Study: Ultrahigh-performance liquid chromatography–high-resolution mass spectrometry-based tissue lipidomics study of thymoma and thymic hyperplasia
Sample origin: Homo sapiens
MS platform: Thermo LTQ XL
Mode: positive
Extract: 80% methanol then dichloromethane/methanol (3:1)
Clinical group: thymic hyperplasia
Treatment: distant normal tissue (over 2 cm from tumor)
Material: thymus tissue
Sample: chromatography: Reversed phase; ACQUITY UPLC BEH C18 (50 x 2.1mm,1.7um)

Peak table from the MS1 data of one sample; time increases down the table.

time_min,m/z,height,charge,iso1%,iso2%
0.80,368.425,2.6e4,-,-,-
0.80,284.295,2.2e4,-,-,-
0.80,357.261,2.2e4,-,-,-
0.80,389.111,2.2e4,-,-,-
0.80,198.297,1.8e4,-,-,-
0.80,590.349,1.2e4,-,-,-
0.80,373.236,1.2e4,-,-,-
0.80,544.338,9.4e3,-,-,-
0.80,406.137,9.1e3,-,-,-
0.80,405.260,8.5e3,-,-,-
0.80,498.399,7.6e3,-,-,-
0.80,486.341,7.2e3,-,-,-
0.80,372.347,7.0e3,-,-,-
0.80,370.331,6.9e3,-,-,-
0.80,747.532,6.8e3,-,-,-
0.80,283.019,5.7e3,-,-,-
0.80,570.421,5.2e3,-,-,-
0.80,361.234,4.8e3,-,-,-
0.80,366.206,3.1e3,-,-,-
0.81,354.336,3.0e4,1,29,-
0.81,228.269,1.7e4,-,-,-
0.81,562.318,1.3e4,1,54,-
0.81,313.235,9.6e3,-,-,-
0.81,454.373,9.2e3,-,-,-
0.81,534.283,8.7e3,-,-,-
0.81,371.363,7.4e3,-,-,-
0.81,332.280,7.1e3,-,-,-
0.81,368.315,6.9e3,-,-,-
0.81,542.425,5.5e3,-,-,-
0.81,386.398,4.4e3,-,-,-
0.81,333.334,4.2e3,-,-,-
0.81,339.336,3.7e3,-,-,-
0.83,324.290,2.8e4,1,13,-
0.83,352.299,1.3e4,-,-,-
0.83,442.315,6.2e3,-,-,-
0.83,458.438,4.7e3,-,-,-
0.83,504.381,4.2e3,-,-,-
0.83,369.348,3.4e3,-,-,-
0.83,231.117,3.4e3,-,-,-
0.84,444.403,2.5e4,1,25,-
0.84,384.360,1.7e4,-,-,-
0.84,304.249,1.7e4,-,-,-
0.84,287.222,1.6e4,-,-,-
0.84,410.347,1.6e4,-,-,-
0.84,398.232,1.1e4,-,-,-
0.84,429.420,8.0e3,-,-,-
0.84,429.396,7.9e3,-,-,-
0.84,276.233,6.9e3,-,-,-
0.84,394.316,6.8e3,-,-,-
0.84,384.371,5.8e3,-,-,-
0.84,528.307,4.2e3,-,-,-
0.84,398.289,3.9e3,-,-,-
0.84,384.935,3.8e3,-,-,-
0.84,256.177,3.4e3,-,-,-
0.86,366.322,3.7e4,1,17,-
0.86,600.467,1.2e4,-,-,-
0.86,644.492,1.0e4,-,-,-
0.86,631.609,9.8e3,-,-,-
0.86,353.120,9.0e3,-,-,-
0.86,265.008,8.2e3,-,-,-
0.86,688.517,6.6e3,-,-,-
0.86,388.393,5.5e3,-,-,-
0.86,688.500,5.5e3,-,-,-
0.86,391.291,4.7e3,-,-,-
0.86,659.481,4.6e3,-,-,-
0.86,485.467,4.4e3,-,-,-
0.86,168.123,3.3e3,-,-,-
0.88,322.296,3.2e4,1,19,-
0.88,386.353,3.1e4,-,-,-
0.88,463.130,3.1e4,1,22,-
0.88,556.441,2.1e4,1,24,-
0.88,384.336,1.6e4,-,-,-
0.88,531.273,1.5e4,1,33,-
0.88,350.290,1.4e4,-,-,-
0.88,252.232,1.1e4,-,-,-
0.88,172.133,9.1e3,-,-,-
0.88,746.559,8.4e3,-,-,-
0.88,228.233,5.7e3,-,-,-
0.88,790.587,5.5e3,-,-,-
0.88,702.546,5.1e3,-,-,-
0.88,134.987,4.7e3,-,-,-
0.88,305.269,4.4e3,-,-,-
0.88,175.164,4.2e3,-,-,-
0.88,171.992,3.7e3,-,-,-
0.88,566.441,3.1e3,-,-,-
0.89,399.394,3.2e4,-,-,-
0.89,625.623,3.0e4,1,49,-
0.89,614.483,2.8e4,1,21,-
0.89,658.509,2.3e4,1,30,-
0.89,457.436,2.2e4,-,-,-
0.89,412.378,2.2e4,-,-,-
0.89,512.415,2.0e4,1,26,-
0.89,415.389,1.7e4,1,23,-
0.89,508.187,1.6e4,-,-,-
0.89,702.534,1.3e4,1,40,-
0.89,674.461,1.1e4,1,54,-
0.89,526.408,1.0e4,-,-,-
0.89,427.389,7.1e3,-,-,-
0.89,710.514,6.6e3,-,-,-
0.89,654.329,6.5e3,-,-,-
0.89,718.025,5.3e3,-,-,-
0.89,692.414,5.0e3,-,-,-
0.89,273.254,5.0e3,-,-,-
0.89,644.474,4.7e3,-,-,-
0.89,452.384,4.6e3,-,-,-
0.91,116.143,3.7e4,-,-,-
0.91,424.363,3.1e4,1,16,-
0.91,468.388,2.5e4,1,28,-
0.91,583.414,2.2e4,1,27,-
0.91,323.306,1.0e4,-,-,-
0.91,295.275,8.7e3,-,-,-
0.91,530.323,6.5e3,-,-,-
0.91,375.322,6.3e3,-,-,-
0.91,875.577,5.9e3,-,-,-
0.91,296.332,5.2e3,-,-,-
0.91,151.036,4.6e3,-,-,-
0.92,250.956,3.6e4,-,-,-
0.92,570.457,2.6e4,1,33,-
0.92,436.341,2.3e4,1,24,-
0.92,496.338,1.9e4,1,29,-
0.92,125.107,1.8e4,-,-,-
0.92,522.354,1.4e4,1,37,-
0.92,408.367,6.5e3,-,-,-
0.92,385.339,5.4e3,-,-,-
0.92,443.420,5.2e3,-,-,-
0.92,182.165,4.7e3,-,-,-
0.92,860.567,3.7e3,3,79,-
0.94,526.430,3.8e4,1,18,-
0.94,480.307,1.4e4,1,28,-
0.94,312.326,1.2e4,-,-,-
0.94,446.419,1.0e4,-,-,-
0.94,364.342,1.0e4,-,-,-
0.94,324.362,1.0e4,-,-,-
0.94,435.300,5.6e3,-,-,-
0.94,767.688,5.1e3,-,-,-
0.94,360.362,3.7e3,-,-,-
0.94,639.639,3.6e3,-,-,-
0.94,344.316,3.5e3,-,-,-
0.94,117.102,3.0e3,-,-,-
0.96,482.404,3.8e4,1,23,-
0.96,268.300,3.7e4,-,-,-
0.96,490.458,2.3e4,-,-,-
0.96,346.347,1.3e4,-,-,-
0.96,370.404,1.1e4,-,-,-
0.96,328.321,1.1e4,-,-,-
0.96,374.303,8.1e3,-,-,-
0.96,200.168,8.0e3,-,-,-
0.96,581.398,7.4e3,1,45,-
0.96,319.284,5.7e3,-,-,-
0.96,385.343,5.1e3,-,-,-
0.96,680.504,3.4e3,-,-,-
0.97,292.285,2.1e4,-,-,-
0.97,533.503,1.3e4,1,35,-
0.97,384.365,7.2e3,-,-,-
0.97,242.248,6.3e3,-,-,-
0.97,488.393,5.6e3,-,-,-
0.97,434.323,5.4e3,-,-,-
0.97,100.112,5.2e3,-,-,-
0.97,409.876,3.7e3,-,-,-
0.99,318.219,9.8e3,-,-,-
0.99,442.346,9.7e3,-,-,-
0.99,275.259,9.6e3,-,-,-
0.99,156.138,3.4e3,-,-,-
0.99,552.194,3.1e3,-,-,-
0.99,131.118,2.9e3,-,-,-
1.01,554.175,3.7e4,1,27,17
1.01,364.216,2.0e4,1,19,-
1.01,351.323,1.6e4,-,-,-
1.01,456.289,1.4e4,1,27,-
1.01,415.042,1.4e4,-,-,-
1.01,263.237,9.8e3,-,-,-
1.01,417.040,7.0e3,-,-,-
1.01,436.224,5.4e3,-,-,-
1.01,966.142,5.3e3,-,-,-
1.01,581.499,3.9e3,-,-,-
1.01,396.231,3.9e3,-,-,-
1.01,401.410,2.9e3,-,-,-
1.02,190.126,1.6e4,-,-,-
1.02,232.173,1.1e4,-,-,-
1.02,470.341,8.4e3,-,-,-
1.02,384.331,8.3e3,-,-,-
1.02,380.352,7.2e3,-,-,-
1.02,530.404,6.4e3,-,-,-
1.02,429.369,6.0e3,-,-,-
1.02,661.545,5.5e3,-,-,-
1.02,942.624,5.4e3,2,106,-
1.02,628.497,5.0e3,-,-,-
1.02,333.300,4.8e3,-,-,-
1.02,649.104,4.5e3,-,-,-
1.02,619.497,4.3e3,-,-,-
1.02,258.222,4.1e3,-,-,-
1.02,672.523,3.9e3,-,-,-
1.02,443.397,3.7e3,-,-,-
1.02,582.205,3.7e3,-,-,-
1.02,578.475,3.5e3,-,-,-
1.02,533.278,3.1e3,-,-,-
1.02,502.216,2.7e3,-,-,-
1.04,408.293,3.6e4,1,14,-
1.04,130.159,3.5e4,-,-,-
1.04,325.321,2.8e4,1,12,-
